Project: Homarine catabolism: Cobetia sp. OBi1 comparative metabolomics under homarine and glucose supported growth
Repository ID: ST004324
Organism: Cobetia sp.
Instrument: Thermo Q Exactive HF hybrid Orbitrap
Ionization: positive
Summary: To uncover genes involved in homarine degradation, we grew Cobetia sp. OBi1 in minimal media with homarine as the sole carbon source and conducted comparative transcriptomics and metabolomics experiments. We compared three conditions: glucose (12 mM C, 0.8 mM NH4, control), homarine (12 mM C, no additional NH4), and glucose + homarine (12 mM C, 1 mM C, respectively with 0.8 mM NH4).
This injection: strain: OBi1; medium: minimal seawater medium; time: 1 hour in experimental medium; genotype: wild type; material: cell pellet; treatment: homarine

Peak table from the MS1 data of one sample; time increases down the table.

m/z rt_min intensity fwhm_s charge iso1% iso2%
124.087 6.65 6.7e4 33 - - -
138.477 6.65 4.7e4 10 - - -
252.940 6.65 2.1e4 39 - - -
144.102 6.65 1.9e4 17 - - -
126.066 6.65 1.8e4 52 - - -
365.146 6.65 1.7e4 13 - - -
399.972 6.65 1.3e4 25 - - -
231.251 6.65 1.1e4 19 - - -
101.108 6.65 9.6e3 18 - - -
89.080 6.67 6.8e4 145 - - -
269.035 6.67 6.7e4 149 - - -
704.521 6.67 1.3e4 7 - - -
231.089 6.67 1.1e4 14 - - -
135.102 6.67 1.1e4 9 - - -
291.272 6.67 9.1e3 6 - - -
339.264 6.69 4.8e4 44 - - -
338.056 6.69 3.1e4 67 - - -
141.047 6.69 2.2e4 40 - - -
342.107 6.69 1.4e4 27 - - -
186.196 6.69 1.4e4 36 - - -
552.871 6.69 1.3e4 21 - - -
382.083 6.69 8.9e3 6 - - -
115.042 6.71 6.8e4 19 - - -
250.080 6.71 3.5e4 15 - - -
130.966 6.71 2.2e4 65 - - -
359.966 6.71 1.5e4 11 - - -
128.082 6.71 1.3e4 48 - - -
455.189 6.72 3.6e4 14 - - -
99.081 6.72 2.9e4 18 - - -
681.484 6.72 1.1e4 12 - - -
90.055 6.72 9.9e3 31 - - -
128.107 6.72 9.5e3 27 - - -
85.040 6.72 8.3e3 5 - - -
93.045 6.74 2.2e4 80 - - -
227.032 6.74 1.4e4 26 - - -
137.936 6.74 1.2e4 9 - - -
216.067 6.74 1.1e4 8 - - -
130.050 6.74 8.3e3 9 - - -
261.121 6.77 3.4e4 48 - - -
286.151 6.77 2.6e4 16 - - -
313.176 6.77 1.3e4 7 - - -
428.276 6.77 1.2e4 11 - - -
237.946 6.77 8.5e3 5 - - -
229.101 6.79 2.4e4 13 - - -
107.045 6.79 7.7e3 6 - - -
113.060 6.80 9.2e3 15 - - -
87.100 6.80 8.9e3 5 - - -
121.101 6.80 7.6e3 10 - - -
133.063 6.84 1.6e4 9 - - -
115.076 6.85 1.0e4 15 - - -
135.102 6.85 9.2e3 11 - - -
221.898 6.85 8.4e3 12 - - -
118.052 6.87 3.3e4 6 - - -
147.080 6.87 1.2e4 41 - - -
68.050 6.87 1.1e4 34 - - -
256.263 6.87 8.9e3 9 - - -
336.326 6.87 8.7e3 13 - - -
210.058 6.87 8.6e3 14 - - -
186.185 6.91 7.5e3 9 - - -
225.207 6.92 8.3e4 91 - - -
76.076 6.92 4.8e4 22 - - -
339.141 6.92 1.4e4 10 - - -
403.058 6.92 1.3e4 12 - - -
166.098 6.92 1.3e4 30 - - -
447.347 6.92 1.1e4 16 - - -
231.055 6.92 1.1e4 18 - - -
288.944 6.92 1.0e4 20 - - -
229.199 6.92 8.8e3 13 - - -
243.207 6.92 8.8e3 8 - - -
181.997 6.92 8.7e3 16 - - -
403.025 6.92 8.4e3 10 - - -
344.139 6.94 6.4e4 10 - - -
158.081 6.94 8.7e3 16 - - -
84.045 6.94 7.7e3 24 - - -
102.055 6.96 2.9e4 37 - - -
128.071 6.96 1.5e4 39 - - -
165.139 6.96 9.1e3 14 - - -
133.063 6.99 1.4e4 7 - - -
133.032 7.03 8.5e4 29 - - -
107.072 7.03 6.0e4 26 - - -
104.053 7.03 2.5e4 24 - - -
104.107 7.03 9.3e3 12 - - -
166.086 7.03 8.3e3 8 - - -
234.185 7.03 8.0e3 5 - - -
129.077 7.03 7.7e3 9 - - -
139.052 7.04 4.8e4 8 - - -
140.082 7.04 2.6e4 9 - - -
235.094 7.04 2.4e4 15 - - -
137.054 7.04 1.6e4 21 - - -
117.378 7.04 9.7e3 12 - - -
112.087 7.06 7.4e4 6 - - -
155.073 7.06 5.4e4 28 - - -
110.072 7.06 4.9e4 29 - - -
116.045 7.06 2.8e4 20 - - -
185.165 7.06 1.5e4 18 - - -
140.034 7.06 1.0e4 23 - - -
100.051 7.06 1.0e4 32 - - -
164.136 7.06 9.8e3 8 - - -
145.080 7.06 9.0e3 6 - - -
96.056 7.07 5.4e4 16 - - -
106.065 7.07 2.6e4 13 - - -
125.082 7.07 2.4e4 92 - - -
85.051 7.07 1.8e4 11 - - -
134.096 7.07 1.4e4 19 - - -
75.094 7.07 1.2e4 37 - - -
121.076 7.07 9.4e3 11 - - -
111.056 7.09 4.9e4 56 - - -
99.038 7.09 3.5e4 19 - - -
133.063 7.09 2.3e4 9 - - -
162.106 7.09 2.1e4 22 - - -
113.048 7.09 2.0e4 20 - - -
99.025 7.09 1.6e4 16 - - -
115.095 7.09 1.4e4 52 - - -
294.118 7.09 1.3e4 24 - - -
170.104 7.09 1.2e4 12 - - -
108.069 7.09 1.2e4 48 - - -
126.091 7.09 1.2e4 40 - - -
482.405 7.09 1.1e4 20 - - -
90.046 7.09 1.1e4 27 - - -
150.092 7.09 1.0e4 12 - - -
354.940 7.09 8.7e3 16 - - -
232.092 7.11 3.8e4 13 - - -
120.081 7.11 1.6e4 30 - - -
97.051 7.11 1.5e4 6 - - -
148.112 7.11 1.4e4 24 - - -
151.097 7.11 1.3e4 33 - - -
310.044 7.11 1.1e4 37 - - -
67.042 7.11 1.0e4 19 - - -
126.078 7.11 1.0e4 9 - - -
359.966 7.11 8.6e3 6 - - -
134.033 7.12 4.4e4 16 - - -
155.004 7.12 2.2e4 17 - - -
197.041 7.12 1.9e4 27 - - -
107.967 7.12 1.6e4 44 - - -
161.096 7.12 1.6e4 45 - - -
180.057 7.12 1.6e4 14 - - -
445.165 7.12 1.5e4 26 - - -
316.101 7.12 1.3e4 9 - - -
150.112 7.12 1.3e4 25 - - -
220.112 7.12 1.3e4 13 - - -
367.029 7.12 1.2e4 15 - - -
136.022 7.12 1.1e4 29 - - -
154.077 7.12 1.1e4 28 - - -
107.046 7.12 1.1e4 22 - - -
399.972 7.12 1.1e4 20 - - -
315.158 7.12 1.0e4 11 - - -
115.050 7.12 9.5e3 7 - - -
115.075 7.12 8.6e3 8 - - -
150.128 7.12 7.6e3 8 - - -
175.102 7.14 6.4e4 20 - - -
154.050 7.14 5.0e4 25 - - -
111.067 7.14 4.9e4 121 - - -
193.095 7.14 2.1e4 20 - - -
161.012 7.14 1.9e4 14 - - -
333.079 7.14 1.6e4 11 - - -
168.123 7.14 1.4e4 21 - - -
100.040 7.14 1.3e4 44 - - -
154.134 7.14 1.3e4 26 - - -
103.123 7.14 1.3e4 24 - - -
114.075 7.14 1.2e4 64 - - -
276.108 7.14 1.1e4 16 - - -
709.515 7.14 1.1e4 10 - - -
181.097 7.14 1.1e4 24 - - -
125.107 7.16 3.7e4 68 - - -
335.978 7.16 1.9e4 15 - - -
137.107 7.16 1.3e4 34 - - -
155.118 7.16 1.2e4 22 - - -
195.088 7.16 1.1e4 24 - - -
168.065 7.17 5.2e4 17 - - -
145.097 7.17 2.9e4 26 - - -
89.071 7.17 1.9e4 26 - - -
126.128 7.17 1.6e4 35 - - -
165.139 7.17 1.3e4 13 - - -
129.139 7.17 1.3e4 28 - - -
208.170 7.17 1.2e4 30 - - -
174.185 7.17 1.2e4 31 - - -
210.059 7.17 1.1e4 7 - - -
123.100 7.17 9.9e3 7 - - -
250.051 7.19 4.0e4 48 - - -
128.954 7.19 3.6e4 70 - - -
425.103 7.19 2.0e4 22 - - -
176.092 7.19 2.0e4 20 - - -
181.138 7.19 1.4e4 9 - - -
114.128 7.19 1.2e4 28 - - -
228.232 7.19 1.0e4 10 - - -
123.103 7.20 3.0e4 4 - - -
91.051 7.20 2.2e4 85 - - -
62.982 7.22 3.1e4 16 - - -
227.032 7.22 2.1e4 10 - - -
209.013 7.22 1.5e4 86 - - -
128.143 7.22 1.5e4 21 - - -
106.948 7.22 1.5e4 7 - - -
92.071 7.22 1.3e4 47 - - -
156.138 7.22 1.2e4 35 - - -
131.943 7.22 1.1e4 9 - - -
122.060 7.22 8.0e3 12 - - -
152.071 7.24 1.5e4 37 - - -
63.064 7.24 1.4e4 42 - - -
172.152 7.24 1.3e4 29 - - -
202.993 7.24 1.2e4 11 - - -
469.938 7.24 1.2e4 19 - - -
383.080 7.24 9.8e3 5 - - -
328.124 7.24 8.2e3 12 - - -
145.994 7.25 6.7e4 19 - - -
180.380 7.25 6.0e4 18 - - -
181.646 7.25 5.8e4 16 - - -
171.085 7.25 4.4e4 142 - - -
193.002 7.25 3.8e4 128 - - -
104.969 7.25 3.5e4 9 - - -
401.114 7.25 3.1e4 27 - - -
140.060 7.25 1.7e4 24 - - -
294.952 7.25 1.7e4 61 - - -
208.181 7.25 1.3e4 20 - - -
141.066 7.25 8.6e3 9 - - -
172.116 7.27 8.6e4 143 - - -
259.148 7.27 5.7e4 65 1 19 -
149.953 7.27 4.8e4 17 - - -
164.007 7.27 2.9e4 73 - - -
103.087 7.27 2.8e4 50 - - -
180.831 7.27 2.4e4 16 - - -
131.162 7.27 2.1e4 39 - - -
432.238 7.27 1.9e4 18 - - -
136.018 7.27 1.8e4 20 - - -
233.112 7.27 1.7e4 22 - - -
105.954 7.27 1.4e4 28 - - -
342.107 7.27 1.4e4 23 - - -
478.865 7.27 9.4e3 9 - - -
141.963 7.28 8.0e4 18 - - -
108.927 7.28 4.2e4 15 - - -
170.118 7.28 2.6e4 92 - - -
166.059 7.28 1.9e4 28 - - -
113.079 7.28 1.5e4 44 - - -
61.061 7.28 1.1e4 9 - - -
65.020 7.28 9.9e3 9 - - -
150.964 7.30 4.5e4 15 - - -
97.084 7.30 3.8e4 108 - - -
181.190 7.30 2.2e4 12 - - -
96.064 7.30 1.8e4 81 - - -
67.042 7.30 1.4e4 21 - - -
798.131 7.30 1.3e4 17 - - -
136.994 7.32 6.0e4 15 - - -
88.051 7.32 3.6e4 78 - - -
99.092 7.32 3.2e4 158 - - -
106.948 7.32 2.9e4 6 - - -
90.916 7.32 2.8e4 12 - - -
143.979 7.32 2.6e4 9 - - -
180.784 7.32 1.9e4 14 - - -
130.050 7.32 1.1e4 7 - - -
239.064 7.33 8.6e4 14 - - -
163.001 7.33 4.9e4 20 - - -
207.018 7.33 3.6e4 127 - - -
176.139 7.33 2.2e4 34 - - -
104.037 7.33 1.8e4 30 - - -
252.939 7.33 1.7e4 8 - - -
194.998 7.33 1.6e4 34 - - -
156.991 7.33 1.5e4 39 - - -
230.140 7.33 1.5e4 42 - - -
213.093 7.33 1.4e4 22 - - -
114.066 7.33 1.3e4 26 - - -
117.139 7.33 1.2e4 42 - - -
117.964 7.33 1.1e4 12 - - -
147.974 7.35 4.1e4 14 - - -
354.051 7.35 3.3e4 69 - - -
156.150 7.35 3.2e4 140 - - -
178.123 7.35 3.1e4 84 - - -
104.969 7.35 3.0e4 6 - - -
382.130 7.35 2.3e4 15 - - -
112.112 7.35 2.1e4 90 - - -
88.096 7.35 1.8e4 69 - - -
150.027 7.35 1.8e4 15 - - -
140.143 7.35 1.7e4 36 - - -
102.067 7.35 1.7e4 36 - - -
61.040 7.36 7.3e4 29 - - -
133.134 7.36 3.0e4 55 - - -
167.922 7.36 2.2e4 12 - - -
357.098 7.36 1.6e4 23 - - -
180.883 7.36 1.5e4 14 - - -
289.096 7.36 1.4e4 20 - - -
135.102 7.36 1.2e4 10 - - -
680.480 7.38 1.8e4 37 - - -
396.395 7.38 1.6e4 71 - - -
108.057 7.38 8.9e3 9 - - -
126.895 7.39 4.8e4 23 - - -
146.082 7.39 3.0e4 16 - - -
133.063 7.39 2.3e4 24 - - -
383.114 7.39 2.1e4 69 - - -
135.011 7.39 2.0e4 17 - - -
140.871 7.39 1.9e4 11 - - -
82.066 7.39 1.5e4 46 - - -
721.507 7.39 1.1e4 11 - - -
106.075 7.39 1.0e4 29 - - -
60.058 7.41 6.0e4 20 - - -
124.897 7.41 4.8e4 16 - - -
123.998 7.41 2.1e4 19 - - -
165.924 7.41 2.0e4 17 - - -
71.050 7.41 1.8e4 41 - - -
227.029 7.41 1.8e4 16 - - -
195.088 7.41 1.5e4 18 - - -
61.048 7.41 1.2e4 17 - - -
318.300 7.41 9.0e3 45 - - -
105.069 7.41 8.1e3 16 - - -
159.092 7.43 4.7e4 21 - - -
236.073 7.43 1.9e4 32 - - -
95.086 7.43 1.7e4 80 - - -
211.108 7.43 1.7e4 16 - - -
137.107 7.43 1.3e4 86 - - -
286.212 7.43 9.8e3 13 - - -
189.074 7.44 4.5e4 23 - - -
146.060 7.44 3.2e4 22 - - -
141.113 7.44 3.0e4 76 - - -
178.986 7.44 2.8e4 124 - - -
399.109 7.44 2.1e4 25 - - -
156.102 7.44 1.7e4 13 - - -
163.075 7.44 1.6e4 15 - - -
132.081 7.44 1.5e4 27 - - -
123.971 7.44 1.4e4 10 - - -
60.058 7.46 4.2e4 10 - - -
124.460 7.46 3.5e4 8 - - -
144.081 7.46 3.4e4 11 - - -
124.202 7.46 2.3e4 12 - - -
166.098 7.46 1.4e4 16 - - -
100.040 7.46 1.4e4 105 - - -
128.143 7.46 1.3e4 45 - - -
60.067 7.46 1.0e4 17 - - -
709.514 7.46 8.8e3 24 - - -
151.087 7.46 8.8e3 39 - - -
208.116 7.47 7.7e4 23 - - -
62.073 7.47 6.9e4 8 - - -
191.089 7.47 5.5e4 21 - - -
123.742 7.47 3.7e4 11 - - -
220.133 7.47 1.6e4 93 - - -
520.355 7.47 1.5e4 44 - - -
415.211 7.47 1.2e4 44 - - -
160.133 7.47 9.4e3 59 - - -
108.069 7.49 1.4e4 53 - - -
128.107 7.49 1.2e4 24 - - -
360.180 7.49 9.5e3 28 - - -
68.050 7.49 9.3e3 25 - - -
125.107 7.50 7.7e4 17 - - -
125.110 7.50 4.0e4 16 - - -
302.305 7.50 1.3e4 16 - - -
117.066 7.50 1.3e4 100 - - -
229.199 7.50 1.2e4 9 - - -
166.086 7.50 1.1e4 12 - - -
185.165 7.50 1.1e4 67 - - -
63.081 7.52 1.7e4 17 - - -
244.118 7.52 1.6e4 43 - - -
247.166 7.52 1.6e4 10 - - -
75.094 7.52 1.6e4 9 - - -
111.081 7.52 1.4e4 13 - - -
536.165 7.52 1.4e4 34 - - -
166.050 7.52 1.3e4 75 - - -
202.077 7.52 1.2e4 8 - - -
272.143 7.52 1.2e4 31 - - -
147.080 7.52 1.2e4 13 - - -
120.066 7.52 1.2e4 11 - - -
438.379 7.52 1.1e4 28 - - -
340.268 7.52 8.4e3 22 - - -
88.051 7.54 3.7e4 123 - - -
157.061 7.54 3.7e4 17 - - -
98.985 7.54 1.8e4 94 - - -
109.101 7.54 1.3e4 40 - - -
227.079 7.55 1.7e4 13 - - -
432.238 7.55 1.2e4 106 - - -
313.176 7.55 1.2e4 20 - - -
121.076 7.55 9.8e3 42 - - -
100.051 7.55 8.9e3 47 - - -
164.136 7.55 8.4e3 34 - - -
388.212 7.55 8.4e3 6 - - -
168.065 7.57 1.0e4 6 - - -
332.186 7.57 8.6e3 38 - - -
139.050 7.58 3.4e4 17 - - -
187.037 7.58 2.5e4 16 - - -
232.095 7.58 1.6e4 12 - - -
193.134 7.58 1.2e4 58 - - -
197.112 7.58 1.0e4 19 - - -
140.011 7.58 9.6e3 16 - - -
288.253 7.58 8.9e3 27 - - -
290.086 7.60 1.3e4 17 - - -
115.076 7.60 1.1e4 13 - - -
113.000 7.62 2.7e4 15 - - -
294.119 7.62 7.6e3 11 - - -
275.124 7.63 1.3e4 20 - - -
133.063 7.65 1.4e4 12 - - -
508.791 7.65 1.3e4 21 - - -
86.084 7.65 8.7e3 11 - - -
559.820 7.65 8.5e3 16 - - -
310.044 7.65 7.9e3 12 - - -
269.088 7.68 2.2e4 18 - - -
116.985 7.68 1.4e4 33 - - -
601.748 7.68 9.5e3 25 - - -
314.146 7.68 7.6e3 20 - - -
141.034 7.70 2.4e4 18 - - -
310.890 7.70 2.0e4 26 - - -
114.987 7.70 1.8e4 28 - - -
153.060 7.70 1.6e4 15 - - -
506.793 7.70 1.1e4 29 - - -
314.886 7.70 1.1e4 16 - - -
153.091 7.70 1.0e4 26 - - -
257.113 7.70 9.7e3 9 - - -
